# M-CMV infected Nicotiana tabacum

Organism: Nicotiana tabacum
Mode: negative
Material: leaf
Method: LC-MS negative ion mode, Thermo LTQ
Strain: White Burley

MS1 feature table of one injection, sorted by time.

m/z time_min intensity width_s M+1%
854.5 5.39 1.7e3 10 -
425.4 5.39 1.7e3 3 -
479.5 5.39 1.6e3 5 -
822.3 5.39 1.2e3 5 -
930.6 5.39 1.2e3 3 -
687.6 5.39 1.2e3 4 -
912.5 5.39 1.0e3 3 -
362.5 5.39 9.2e2 12 -
409.4 5.39 3.1e3 2 -
772.7 5.39 2.7e3 4 -
841.0 5.39 2.0e3 4 -
467.4 5.39 1.6e3 5 -
725.5 5.39 1.6e3 4 -
424.4 5.39 1.5e3 3 -
370.5 5.39 1.5e3 4 -
598.4 5.39 1.2e3 3 -
498.5 5.39 9.6e2 5 -
351.3 5.40 4.0e3 3 -
482.4 5.40 3.5e3 3 -
801.8 5.40 3.0e3 6 -
914.7 5.40 2.4e3 1 -
812.5 5.40 2.4e3 2 -
709.3 5.40 2.0e3 4 -
391.3 5.40 1.8e3 14 -
778.7 5.40 1.8e3 9 -
683.1 5.40 1.6e3 7 -
620.5 5.40 1.3e3 3 -
667.2 5.41 2.1e3 3 -
273.3 5.41 1.6e3 3 -
363.3 5.41 1.2e3 7 -
679.8 5.41 1.0e3 3 -
287.4 5.41 8.8e2 4 -
295.4 5.41 3.9e3 3 -
396.3 5.41 2.3e3 7 -
710.5 5.41 1.7e3 3 -
393.3 5.41 1.6e3 21 -
296.5 5.41 1.4e3 4 -
698.5 5.41 1.4e3 5 -
174.2 5.41 1.0e3 8 -
595.4 5.42 3.9e3 5 -
441.5 5.42 3.7e3 1 -
771.8 5.42 2.7e3 6 -
893.0 5.42 2.4e3 3 45
769.9 5.42 1.5e3 5 -
472.7 5.42 1.3e3 2 -
141.1 5.42 1.3e3 11 -
640.3 5.42 1.3e3 2 -
569.8 5.42 1.2e3 5 -
412.6 5.42 1.1e3 3 -
739.5 5.42 8.6e2 2 -
852.1 5.43 3.0e3 4 -
840.5 5.43 2.9e3 6 -
770.8 5.43 2.2e3 3 -
837.9 5.43 1.8e3 5 67
825.7 5.43 1.1e3 8 -
735.6 5.43 1.1e3 3 -
743.7 5.43 1.1e3 4 -
663.5 5.43 3.8e3 1 -
385.8 5.43 3.4e3 3 -
172.4 5.43 2.4e3 5 -
527.5 5.43 2.3e3 4 -
322.4 5.43 2.2e3 3 -
286.3 5.43 2.0e3 3 -
529.5 5.43 1.8e3 5 -
335.4 5.43 1.7e3 13 -
190.5 5.43 1.6e3 5 -
579.6 5.43 1.4e3 2 -
368.5 5.43 1.4e3 6 -
699.7 5.43 9.4e2 6 -
511.5 5.44 3.2e3 2 -
513.5 5.44 2.7e3 2 -
541.5 5.44 2.3e3 2 -
379.5 5.44 2.2e3 6 -
480.5 5.44 1.7e3 7 -
421.4 5.44 1.4e3 4 -
605.5 5.44 1.1e3 4 -
118.1 5.44 1.1e3 8 -
821.5 5.45 1.6e3 4 -
424.8 5.45 1.5e3 4 -
734.9 5.45 1.4e3 10 -
410.4 5.45 8.0e2 2 -
95.0 5.46 4.3e3 63 -
138.1 5.46 3.8e3 77 -
531.4 5.46 1.7e3 2 -
182.3 5.46 1.7e3 4 -
798.8 5.46 1.7e3 8 -
685.5 5.46 1.6e3 7 -
521.5 5.46 1.6e3 8 -
952.6 5.46 1.4e3 11 -
128.2 5.46 9.9e2 5 -
564.6 5.46 2.2e3 5 -
649.0 5.46 2.0e3 5 -
429.4 5.46 1.8e3 12 -
181.1 5.46 1.6e3 11 -
493.7 5.46 1.5e3 4 -
944.5 5.46 1.5e3 15 -
696.8 5.46 1.3e3 2 -
903.7 5.46 1.2e3 3 -
800.6 5.46 1.1e3 6 -
710.8 5.47 2.2e3 4 -
497.4 5.47 1.7e3 7 -
565.5 5.47 1.5e3 2 -
609.6 5.47 1.5e3 14 -
201.2 5.47 1.3e3 11 -
512.6 5.47 1.2e3 3 -
635.5 5.47 1.0e3 3 -
535.5 5.47 1.0e3 11 -
951.7 5.48 2.3e3 5 -
226.3 5.48 1.9e3 13 -
907.5 5.48 1.5e3 3 -
292.5 5.48 1.3e3 11 -
786.7 5.48 1.1e3 6 -
543.4 5.48 1.1e3 5 -
835.3 5.49 4.3e3 11 -
691.6 5.49 3.8e3 4 48
879.2 5.49 2.6e3 2 -
943.5 5.49 2.4e3 14 -
824.7 5.49 2.1e3 7 -
407.5 5.49 2.0e3 13 -
397.8 5.49 2.0e3 3 -
848.5 5.49 2.0e3 8 -
854.4 5.49 1.9e3 7 -
823.6 5.49 1.5e3 7 -
772.2 5.49 1.5e3 3 -
246.3 5.49 1.5e3 2 -
927.8 5.49 1.4e3 2 -
926.8 5.49 1.3e3 5 -
851.4 5.49 1.3e3 5 -
753.7 5.49 1.2e3 4 -
599.4 5.49 1.2e3 5 -
501.5 5.49 8.1e2 3 -
675.0 5.49 4.1e3 1 -
392.6 5.49 2.4e3 6 -
673.4 5.49 2.1e3 3 -
144.3 5.49 1.8e3 4 -
787.7 5.49 1.6e3 4 -
479.5 5.49 1.4e3 16 -
563.6 5.49 1.3e3 8 -
747.2 5.49 1.2e3 2 -
949.4 5.49 1.1e3 7 -
672.4 5.49 1.0e3 4 -
193.2 5.49 9.4e2 3 -
188.2 5.49 9.3e2 4 -
555.4 5.50 4.0e3 3 40
372.8 5.50 3.9e3 8 -
779.0 5.50 3.8e3 4 -
398.9 5.50 2.2e3 4 -
713.7 5.50 1.5e3 9 -
132.1 5.50 1.1e3 14 -
337.4 5.51 4.4e3 2 -
343.4 5.51 3.4e3 23 -
478.6 5.51 2.2e3 13 -
698.7 5.51 2.1e3 14 -
370.6 5.51 1.9e3 7 -
465.5 5.51 1.6e3 5 -
259.4 5.51 1.5e3 5 -
264.4 5.51 1.4e3 7 -
233.3 5.51 1.4e3 7 -
684.6 5.51 1.3e3 4 -
212.3 5.51 1.2e3 9 -
929.1 5.51 1.2e3 4 -
913.6 5.51 1.1e3 6 -
356.8 5.52 2.0e3 6 -
548.7 5.52 2.0e3 3 -
471.5 5.52 1.9e3 3 -
550.6 5.52 1.7e3 7 -
664.2 5.52 1.7e3 2 -
905.6 5.52 1.5e3 9 -
324.6 5.52 1.1e3 3 -
855.0 5.52 3.4e3 3 -
571.5 5.52 3.0e3 2 38
546.7 5.52 2.9e3 2 -
689.3 5.52 1.9e3 7 -
889.5 5.52 1.9e3 4 -
679.7 5.52 1.8e3 6 -
891.6 5.52 1.7e3 4 -
668.6 5.52 1.6e3 9 -
438.5 5.52 9.0e2 7 -
892.0 5.53 3.6e3 9 -
487.4 5.53 2.7e3 5 -
894.1 5.53 2.5e3 5 -
651.7 5.53 1.6e3 5 -
891.0 5.53 1.4e3 6 -
915.9 5.53 1.3e3 2 -
715.7 5.53 1.1e3 7 -
569.8 5.53 1.1e3 3 -
508.8 5.53 9.8e2 3 -
788.8 5.54 3.9e3 15 -
547.6 5.54 2.9e3 7 -
838.6 5.54 2.5e3 5 -
690.5 5.54 2.2e3 10 -
361.4 5.54 2.1e3 12 -
699.5 5.54 2.1e3 6 -
480.6 5.54 1.8e3 3 -
190.3 5.54 1.7e3 23 -
582.4 5.54 1.6e3 7 -
850.4 5.54 1.6e3 11 -
650.7 5.54 1.5e3 5 -
861.1 5.54 1.3e3 3 -
745.7 5.54 1.3e3 9 -
